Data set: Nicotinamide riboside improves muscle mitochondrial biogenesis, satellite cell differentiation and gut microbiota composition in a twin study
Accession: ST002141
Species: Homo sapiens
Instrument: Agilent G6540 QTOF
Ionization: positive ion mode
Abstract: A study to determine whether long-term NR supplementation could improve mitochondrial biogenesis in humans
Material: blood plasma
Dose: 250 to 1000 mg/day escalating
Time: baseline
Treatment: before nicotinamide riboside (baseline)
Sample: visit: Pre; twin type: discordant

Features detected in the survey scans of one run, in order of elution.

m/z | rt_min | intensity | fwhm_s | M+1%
728.522 | 0.86 | 7.5e2 | 4 | -
399.359 | 0.86 | 7.3e2 | 4 | -
181.133 | 0.86 | 7.1e2 | 30 | -
243.208 | 0.86 | 6.9e2 | 5 | -
242.224 | 0.86 | 6.7e2 | 7 | -
337.145 | 0.86 | 5.9e2 | 3 | -
762.504 | 0.86 | 5.5e2 | 6 | -
372.275 | 0.86 | 5.2e2 | 5 | -
208.167 | 0.86 | 4.4e2 | 5 | -
251.155 | 0.86 | 4.1e2 | 5 | -
665.455 | 0.86 | 4.0e2 | 4 | -
166.086 | 0.87 | 1.8e3 | 6 | -
798.546 | 0.87 | 1.3e3 | 4 | -
175.053 | 0.87 | 1.1e3 | 2 | -
308.294 | 0.88 | 2.0e3 | 18 | 24
138.091 | 0.88 | 1.8e3 | 4 | -
384.275 | 0.88 | 1.5e3 | 4 | -
227.174 | 0.88 | 1.4e3 | 13 | -
458.346 | 0.88 | 8.1e2 | 2 | -
822.537 | 0.88 | 7.2e2 | 4 | -
428.379 | 0.88 | 7.2e2 | 15 | -
257.223 | 0.88 | 6.3e2 | 18 | -
172.169 | 0.88 | 5.2e2 | 5 | -
444.367 | 0.89 | 1.8e3 | 3 | -
601.266 | 0.89 | 1.5e3 | 5 | 47
203.064 | 0.89 | 7.9e2 | 12 | -
391.285 | 0.89 | 7.0e2 | 12 | -
193.143 | 0.89 | 6.7e2 | 15 | -
340.351 | 0.89 | 6.5e2 | 27 | -
195.185 | 0.89 | 5.9e2 | 9 | -
462.319 | 0.89 | 4.6e2 | 12 | -
96.044 | 0.90 | 2.3e3 | 2 | -
442.352 | 0.90 | 2.2e3 | 3 | 31
172.097 | 0.90 | 1.1e3 | 8 | -
565.566 | 0.90 | 6.8e2 | 16 | -
382.259 | 0.90 | 5.1e2 | 4 | -
346.130 | 0.90 | 5.0e2 | 13 | -
111.091 | 0.90 | 4.9e2 | 5 | -
408.329 | 0.90 | 4.1e2 | 7 | -
337.325 | 0.90 | 3.8e2 | 6 | -
199.181 | 0.91 | 6.3e2 | 12 | -
148.112 | 0.91 | 6.2e2 | 15 | -
805.619 | 0.92 | 2.4e3 | 5 | -
803.604 | 0.92 | 1.4e3 | 6 | 65
456.332 | 0.92 | 1.4e3 | 3 | -
664.456 | 0.92 | 1.3e3 | 19 | 40
470.287 | 0.92 | 1.3e3 | 3 | -
337.142 | 0.92 | 1.2e3 | 10 | -
229.199 | 0.92 | 1.0e3 | 12 | -
755.358 | 0.92 | 9.1e2 | 4 | 41
486.260 | 0.92 | 9.0e2 | 3 | -
243.133 | 0.92 | 8.2e2 | 13 | -
130.065 | 0.92 | 7.9e2 | 2 | -
422.348 | 0.92 | 6.0e2 | 9 | -
137.114 | 0.92 | 5.4e2 | 13 | -
378.195 | 0.92 | 4.4e2 | 4 | -
343.293 | 0.92 | 4.1e2 | 6 | -
807.630 | 0.93 | 2.4e3 | 5 | -
184.063 | 0.93 | 2.4e3 | 2 | -
797.652 | 0.93 | 2.1e3 | 5 | 68
371.326 | 0.93 | 1.9e3 | 4 | -
803.607 | 0.93 | 1.5e3 | 6 | 62
833.648 | 0.93 | 1.0e3 | 5 | -
738.354 | 0.93 | 9.8e2 | 4 | -
453.345 | 0.93 | 7.7e2 | 4 | -
314.140 | 0.93 | 7.3e2 | 5 | -
277.197 | 0.93 | 6.8e2 | 6 | -
301.119 | 0.93 | 6.1e2 | 15 | -
797.523 | 0.93 | 4.5e2 | 3 | -
213.124 | 0.94 | 1.9e3 | 3 | -
414.321 | 0.94 | 1.9e3 | 4 | -
766.573 | 0.94 | 1.0e3 | 7 | -
234.222 | 0.94 | 7.9e2 | 7 | -
707.596 | 0.94 | 7.3e2 | 4 | -
778.590 | 0.94 | 6.0e2 | 5 | -
109.076 | 0.94 | 5.8e2 | 34 | -
136.050 | 0.94 | 5.0e2 | 9 | -
364.139 | 0.94 | 4.0e2 | 9 | -
172.133 | 0.95 | 2.2e3 | 4 | -
192.139 | 0.95 | 1.9e3 | 16 | -
781.618 | 0.95 | 1.7e3 | 5 | -
466.248 | 0.95 | 1.3e3 | 4 | -
537.535 | 0.95 | 1.1e3 | 18 | 51
251.127 | 0.95 | 8.1e2 | 4 | -
262.253 | 0.95 | 7.0e2 | 21 | -
795.622 | 0.95 | 6.2e2 | 6 | -
280.239 | 0.95 | 3.9e2 | 5 | -
132.048 | 0.96 | 2.1e3 | 2 | -
326.197 | 0.96 | 1.8e3 | 4 | -
226.159 | 0.96 | 1.4e3 | 42 | -
771.635 | 0.96 | 1.3e3 | 5 | 71
312.157 | 0.96 | 9.6e2 | 9 | -
801.673 | 0.96 | 9.4e2 | 7 | -
122.081 | 0.96 | 7.7e2 | 5 | -
234.097 | 0.96 | 6.0e2 | 9 | -
243.205 | 0.96 | 5.9e2 | 9 | -
849.624 | 0.96 | 4.7e2 | 5 | -
828.673 | 0.96 | 4.6e2 | 4 | -
451.165 | 0.97 | 9.7e2 | 4 | -
779.604 | 0.97 | 9.5e2 | 6 | -
302.140 | 0.97 | 8.4e2 | 2 | -
289.293 | 0.97 | 7.4e2 | 5 | -
198.159 | 0.97 | 5.2e2 | 6 | -
155.117 | 0.97 | 5.0e2 | 9 | -
793.591 | 0.97 | 4.9e2 | 9 | -
272.233 | 0.97 | 4.9e2 | 7 | -
755.605 | 0.98 | 1.9e3 | 6 | -
244.191 | 0.98 | 1.7e3 | 16 | -
743.605 | 0.98 | 1.3e3 | 5 | -
428.337 | 0.98 | 9.7e2 | 17 | 37
471.196 | 0.98 | 8.7e2 | 2 | -
744.596 | 0.98 | 8.0e2 | 4 | -
773.649 | 0.98 | 7.9e2 | 4 | -
409.372 | 0.98 | 7.6e2 | 20 | -
157.135 | 0.98 | 7.5e2 | 4 | -
385.352 | 0.98 | 7.0e2 | 6 | -
410.345 | 0.98 | 5.4e2 | 10 | -
541.446 | 0.98 | 5.4e2 | 5 | -
115.087 | 0.98 | 4.1e2 | 7 | -
751.572 | 0.99 | 1.6e3 | 4 | 73
330.228 | 0.99 | 1.4e3 | 3 | -
114.055 | 0.99 | 1.2e3 | 15 | -
753.588 | 0.99 | 1.1e3 | 5 | 48
745.618 | 0.99 | 1.0e3 | 4 | 63
338.137 | 0.99 | 8.1e2 | 4 | -
378.329 | 0.99 | 6.0e2 | 8 | -
798.533 | 0.99 | 4.3e2 | 4 | -
774.603 | 0.99 | 4.1e2 | 7 | -
119.087 | 0.99 | 4.0e2 | 4 | -
410.290 | 1.00 | 2.0e3 | 3 | -
288.290 | 1.00 | 1.9e3 | 43 | -
105.954 | 1.00 | 1.7e3 | 14 | -
226.183 | 1.00 | 1.1e3 | 6 | -
767.549 | 1.00 | 8.2e2 | 9 | -
331.237 | 1.00 | 6.4e2 | 4 | -
354.340 | 1.00 | 4.4e2 | 4 | -
111.091 | 1.00 | 4.0e2 | 8 | -
100.111 | 1.01 | 6.7e2 | 4 | -
239.149 | 1.01 | 5.9e2 | 4 | -
366.372 | 1.01 | 5.3e2 | 7 | -
123.095 | 1.01 | 5.3e2 | 6 | -
178.158 | 1.01 | 4.4e2 | 9 | -
62.060 | 1.01 | 4.0e2 | 4 | -
181.172 | 1.01 | 3.8e2 | 5 | -
713.558 | 1.01 | 3.8e2 | 5 | -
715.575 | 1.02 | 2.4e3 | 5 | 59
144.139 | 1.02 | 2.3e3 | 3 | -
232.064 | 1.02 | 1.3e3 | 2 | -
245.095 | 1.02 | 8.6e2 | 2 | -
649.527 | 1.02 | 8.0e2 | 5 | -
125.000 | 1.02 | 7.4e2 | 8 | -
157.132 | 1.02 | 7.1e2 | 5 | -
145.078 | 1.02 | 4.5e2 | 5 | -
313.329 | 1.02 | 3.8e2 | 11 | -
741.530 | 1.03 | 2.2e3 | 5 | -
384.275 | 1.03 | 1.0e3 | 5 | -
398.373 | 1.03 | 9.2e2 | 13 | -
802.494 | 1.03 | 6.8e2 | 5 | -
828.436 | 1.03 | 5.6e2 | 9 | -
308.185 | 1.03 | 5.3e2 | 4 | -
1461.140 | 1.03 | 5.1e2 | 5 | 96
364.308 | 1.03 | 4.9e2 | 4 | -
1404.125 | 1.04 | 1.8e3 | 4 | 81
513.818 | 1.04 | 7.2e2 | 6 | -
792.462 | 1.04 | 6.2e2 | 6 | -
1432.157 | 1.04 | 6.1e2 | 3 | 87
1402.111 | 1.04 | 6.0e2 | 4 | -
793.464 | 1.04 | 5.4e2 | 5 | -
328.213 | 1.04 | 4.4e2 | 2 | -
1430.139 | 1.04 | 4.2e2 | 2 | -
132.065 | 1.04 | 4.2e2 | 6 | -
680.513 | 1.04 | 3.9e2 | 5 | -
274.202 | 1.05 | 2.1e3 | 3 | -
699.543 | 1.05 | 1.7e3 | 7 | 44
779.536 | 1.05 | 1.1e3 | 4 | -
102.066 | 1.05 | 6.7e2 | 4 | -
730.025 | 1.05 | 5.1e2 | 4 | 134
133.076 | 1.05 | 4.7e2 | 7 | -
743.536 | 1.05 | 4.6e2 | 6 | -
731.537 | 1.05 | 4.3e2 | 8 | -
744.556 | 1.05 | 3.9e2 | 6 | -
723.541 | 1.06 | 1.6e3 | 7 | 52
227.128 | 1.06 | 1.5e3 | 3 | -
394.208 | 1.06 | 1.1e3 | 5 | -
739.516 | 1.06 | 1.1e3 | 7 | 53
707.587 | 1.06 | 5.9e2 | 4 | -
369.348 | 1.06 | 4.0e2 | 5 | -
418.207 | 1.07 | 2.4e3 | 3 | 28
318.134 | 1.07 | 1.1e3 | 2 | -
156.103 | 1.07 | 1.1e3 | 5 | -
1379.111 | 1.07 | 7.5e2 | 3 | -
707.491 | 1.07 | 7.4e2 | 19 | -
1376.090 | 1.07 | 7.0e2 | 2 | 82
829.679 | 1.07 | 4.4e2 | 3 | -
791.455 | 1.07 | 4.1e2 | 3 | -
396.355 | 1.07 | 4.0e2 | 23 | -
687.543 | 1.08 | 1.8e3 | 6 | 56
250.021 | 1.08 | 1.4e3 | 2 | -
697.525 | 1.08 | 1.1e3 | 5 | 56
713.498 | 1.08 | 7.5e2 | 6 | 61
356.192 | 1.08 | 6.8e2 | 6 | -
210.162 | 1.08 | 6.1e2 | 15 | -
557.444 | 1.08 | 5.9e2 | 23 | -
113.107 | 1.08 | 5.7e2 | 3 | -
283.174 | 1.08 | 5.0e2 | 12 | -
248.168 | 1.09 | 1.1e3 | 4 | -
382.260 | 1.09 | 6.0e2 | 5 | -
573.849 | 1.09 | 5.1e2 | 7 | -
672.522 | 1.09 | 4.3e2 | 13 | -
364.341 | 1.10 | 1.6e3 | 17 | -
391.343 | 1.10 | 7.1e2 | 7 | -
199.083 | 1.10 | 6.9e2 | 10 | -
237.232 | 1.10 | 6.4e2 | 36 | -
370.249 | 1.11 | 7.5e2 | 4 | -
195.148 | 1.11 | 6.0e2 | 5 | -
695.507 | 1.11 | 4.8e2 | 5 | -
587.286 | 1.12 | 1.4e3 | 4 | 43
122.080 | 1.12 | 6.6e2 | 2 | -
173.129 | 1.12 | 3.8e2 | 7 | -
358.259 | 1.13 | 1.6e3 | 4 | 28
732.553 | 1.13 | 1.3e3 | 7 | -
488.277 | 1.13 | 7.8e2 | 5 | -
659.513 | 1.13 | 7.8e2 | 4 | -
472.302 | 1.13 | 7.7e2 | 2 | -
585.270 | 1.13 | 6.9e2 | 11 | 31
242.222 | 1.13 | 5.4e2 | 11 | -
195.186 | 1.13 | 5.4e2 | 23 | -
271.203 | 1.13 | 5.2e2 | 6 | -
350.160 | 1.13 | 4.6e2 | 4 | -
365.343 | 1.13 | 4.1e2 | 6 | -
164.103 | 1.14 | 1.2e3 | 4 | -
565.566 | 1.14 | 6.0e2 | 6 | -
245.093 | 1.14 | 5.4e2 | 2 | -
251.156 | 1.14 | 4.1e2 | 12 | -
645.496 | 1.15 | 2.2e3 | 4 | 49
626.303 | 1.15 | 1.1e3 | 4 | 44
234.222 | 1.15 | 6.9e2 | 5 | -
870.622 | 1.15 | 5.1e2 | 5 | -
633.499 | 1.15 | 5.1e2 | 4 | -
408.331 | 1.15 | 4.5e2 | 12 | -
354.335 | 1.15 | 3.8e2 | 7 | -
199.181 | 1.16 | 5.2e2 | 7 | -
708.498 | 1.16 | 5.1e2 | 21 | -
300.201 | 1.16 | 4.8e2 | 5 | -
454.368 | 1.16 | 4.5e2 | 5 | -
131.161 | 1.16 | 4.4e2 | 14 | -
289.294 | 1.16 | 3.9e2 | 14 | -
614.484 | 1.17 | 1.5e3 | 45 | -
311.313 | 1.17 | 1.1e3 | 14 | -
336.318 | 1.17 | 1.0e3 | 21 | -
122.054 | 1.17 | 8.3e2 | 5 | -
297.254 | 1.17 | 7.4e2 | 5 | -
199.130 | 1.17 | 7.0e2 | 17 | -
100.075 | 1.17 | 5.8e2 | 4 | -
619.480 | 1.18 | 2.2e3 | 4 | 47
302.197 | 1.18 | 1.5e3 | 3 | -
100.112 | 1.18 | 7.9e2 | 3 | -
346.259 | 1.18 | 6.3e2 | 3 | -
122.080 | 1.18 | 4.5e2 | 6 | -
214.180 | 1.18 | 4.3e2 | 5 | -
279.160 | 1.18 | 4.2e2 | 7 | -
550.386 | 1.19 | 1.9e3 | 4 | -
590.321 | 1.19 | 1.0e3 | 2 | -
608.463 | 1.19 | 9.0e2 | 4 | 53
172.096 | 1.19 | 4.3e2 | 9 | -
153.138 | 1.19 | 3.9e2 | 4 | -
566.321 | 1.20 | 1.2e3 | 3 | 32
606.451 | 1.20 | 1.1e3 | 4 | -
538.386 | 1.20 | 9.0e2 | 4 | -
322.283 | 1.20 | 7.2e2 | 5 | -
676.285 | 1.20 | 6.5e2 | 4 | -
746.564 | 1.20 | 5.2e2 | 9 | -
145.985 | 1.20 | 5.2e2 | 16 | -
111.092 | 1.20 | 4.9e2 | 6 | -
369.346 | 1.20 | 4.6e2 | 5 | -
484.409 | 1.20 | 4.5e2 | 13 | -
168.121 | 1.20 | 4.3e2 | 9 | -
239.149 | 1.21 | 9.9e2 | 15 | -
428.336 | 1.21 | 8.7e2 | 14 | -
337.141 | 1.21 | 6.9e2 | 9 | -
536.373 | 1.21 | 6.6e2 | 5 | -
309.297 | 1.21 | 5.4e2 | 18 | -
328.210 | 1.21 | 5.2e2 | 7 | -
171.148 | 1.21 | 4.9e2 | 13 | -
364.142 | 1.21 | 4.9e2 | 11 | -
538.539 | 1.21 | 4.7e2 | 15 | -
256.263 | 1.21 | 4.2e2 | 5 | -
617.460 | 1.21 | 4.0e2 | 6 | -
562.326 | 1.22 | 1.9e3 | 4 | 39
1069.719 | 1.22 | 1.8e3 | 3 | 43
276.196 | 1.22 | 1.0e3 | 11 | -
613.257 | 1.22 | 9.6e2 | 4 | -
337.144 | 1.22 | 9.1e2 | 9 | -
333.299 | 1.22 | 8.2e2 | 12 | -
623.291 | 1.22 | 7.6e2 | 3 | -
1091.702 | 1.22 | 7.4e2 | 3 | 89
614.264 | 1.22 | 6.5e2 | 3 | -
615.257 | 1.22 | 4.0e2 | 4 | -
181.169 | 1.22 | 3.9e2 | 2 | -
1003.709 | 1.23 | 2.4e3 | 3 | -
594.486 | 1.23 | 1.2e3 | 5 | -
580.436 | 1.23 | 1.1e3 | 4 | -
732.346 | 1.23 | 6.8e2 | 3 | -
378.325 | 1.23 | 6.4e2 | 35 | -
195.149 | 1.23 | 5.9e2 | 6 | -
272.232 | 1.23 | 5.8e2 | 7 | -
422.347 | 1.23 | 4.6e2 | 8 | -
602.349 | 1.23 | 4.5e2 | 2 | -
208.168 | 1.23 | 4.3e2 | 12 | -
290.283 | 1.23 | 4.2e2 | 11 | -
1001.695 | 1.24 | 2.3e3 | 3 | 55
346.067 | 1.24 | 1.9e3 | 3 | -
132.102 | 1.24 | 1.8e3 | 6 | -
105.954 | 1.24 | 1.4e3 | 16 | -
504.345 | 1.24 | 1.3e3 | 4 | -
178.158 | 1.24 | 5.1e2 | 10 | -
1025.695 | 1.24 | 4.3e2 | 2 | -
560.310 | 1.25 | 1.7e3 | 4 | 30
578.419 | 1.25 | 1.6e3 | 4 | 47
162.128 | 1.25 | 7.4e2 | 9 | -
312.160 | 1.25 | 6.4e2 | 5 | -
131.163 | 1.25 | 4.9e2 | 7 | -
710.207 | 1.25 | 4.9e2 | 11 | -
721.582 | 1.25 | 4.8e2 | 3 | -
593.333 | 1.26 | 2.4e3 | 4 | 41
512.415 | 1.26 | 2.1e3 | 155 | -
227.175 | 1.26 | 1.3e3 | 9 | -
318.172 | 1.26 | 1.1e3 | 4 | -
999.672 | 1.26 | 9.4e2 | 3 | -
316.156 | 1.26 | 8.3e2 | 7 | -
585.375 | 1.26 | 7.4e2 | 2 | -
229.198 | 1.26 | 7.0e2 | 11 | -
347.317 | 1.26 | 5.2e2 | 7 | -
532.438 | 1.26 | 4.7e2 | 10 | -
580.281 | 1.26 | 4.1e2 | 2 | -
151.096 | 1.27 | 2.1e3 | 18 | -
596.371 | 1.27 | 2.1e3 | 4 | 31
591.318 | 1.27 | 2.0e3 | 5 | 47
598.387 | 1.27 | 1.4e3 | 4 | 48
502.329 | 1.27 | 1.2e3 | 5 | -
717.553 | 1.27 | 1.1e3 | 5 | 69
719.569 | 1.27 | 9.1e2 | 7 | 56
157.171 | 1.27 | 8.0e2 | 7 | -
282.279 | 1.27 | 7.4e2 | 14 | -
142.098 | 1.27 | 4.8e2 | 12 | -
508.340 | 1.28 | 2.4e3 | 4 | -
558.297 | 1.28 | 2.0e3 | 4 | 36
346.176 | 1.28 | 8.3e2 | 3 | -
324.121 | 1.28 | 6.9e2 | 2 | -
285.299 | 1.28 | 6.7e2 | 9 | -
168.124 | 1.28 | 5.5e2 | 8 | -
372.276 | 1.28 | 5.2e2 | 7 | -
156.112 | 1.28 | 5.2e2 | 11 | -
601.471 | 1.28 | 4.3e2 | 29 | -
1037.657 | 1.29 | 1.7e3 | 3 | 63
566.453 | 1.29 | 1.2e3 | 4 | -
466.321 | 1.29 | 1.2e3 | 4 | -
975.678 | 1.29 | 9.4e2 | 3 | 59
590.453 | 1.29 | 8.2e2 | 4 | -
340.093 | 1.29 | 6.0e2 | 2 | -
1277.901 | 1.29 | 5.2e2 | 3 | 73
128.082 | 1.30 | 2.0e3 | 3 | -
595.255 | 1.30 | 1.2e3 | 4 | -
1080.557 | 1.30 | 7.3e2 | 2 | -
1253.904 | 1.30 | 6.7e2 | 3 | 93
1301.902 | 1.30 | 5.2e2 | 5 | -
691.540 | 1.30 | 4.8e2 | 3 | -
319.284 | 1.30 | 4.3e2 | 10 | -
169.134 | 1.30 | 4.1e2 | 9 | -
199.080 | 1.30 | 4.0e2 | 4 | -
1282.930 | 1.30 | 3.9e2 | 4 | -
702.551 | 1.31 | 6.7e2 | 5 | -
1044.575 | 1.31 | 6.6e2 | 2 | -
243.208 | 1.31 | 5.1e2 | 11 | -
256.174 | 1.31 | 4.4e2 | 6 | -
590.321 | 1.32 | 2.3e3 | 2 | -
989.657 | 1.32 | 2.1e3 | 3 | 64
564.437 | 1.32 | 1.5e3 | 4 | 37
606.294 | 1.32 | 1.1e3 | 2 | -
1117.716 | 1.32 | 8.4e2 | 2 | -
364.308 | 1.32 | 4.3e2 | 16 | -
272.186 | 1.33 | 2.1e3 | 3 | -
167.093 | 1.33 | 2.1e3 | 2 | -
590.381 | 1.33 | 2.0e3 | 3 | -
566.322 | 1.33 | 1.9e3 | 3 | 36
415.196 | 1.33 | 9.2e2 | 4 | -
582.292 | 1.33 | 6.8e2 | 5 | -
260.183 | 1.33 | 4.9e2 | 6 | -
608.305 | 1.33 | 4.6e2 | 3 | -
1302.902 | 1.33 | 4.4e2 | 4 | 78
536.371 | 1.34 | 2.3e3 | 6 | 39
258.171 | 1.34 | 1.7e3 | 4 | -
292.158 | 1.34 | 1.4e3 | 4 | -
175.988 | 1.34 | 7.3e2 | 5 | -
776.513 | 1.34 | 6.8e2 | 5 | -
172.119 | 1.35 | 2.0e3 | 4 | -
562.326 | 1.35 | 1.8e3 | 5 | 32
136.048 | 1.35 | 1.2e3 | 4 | -
152.022 | 1.36 | 7.1e2 | 4 | -
623.288 | 1.36 | 6.1e2 | 5 | -
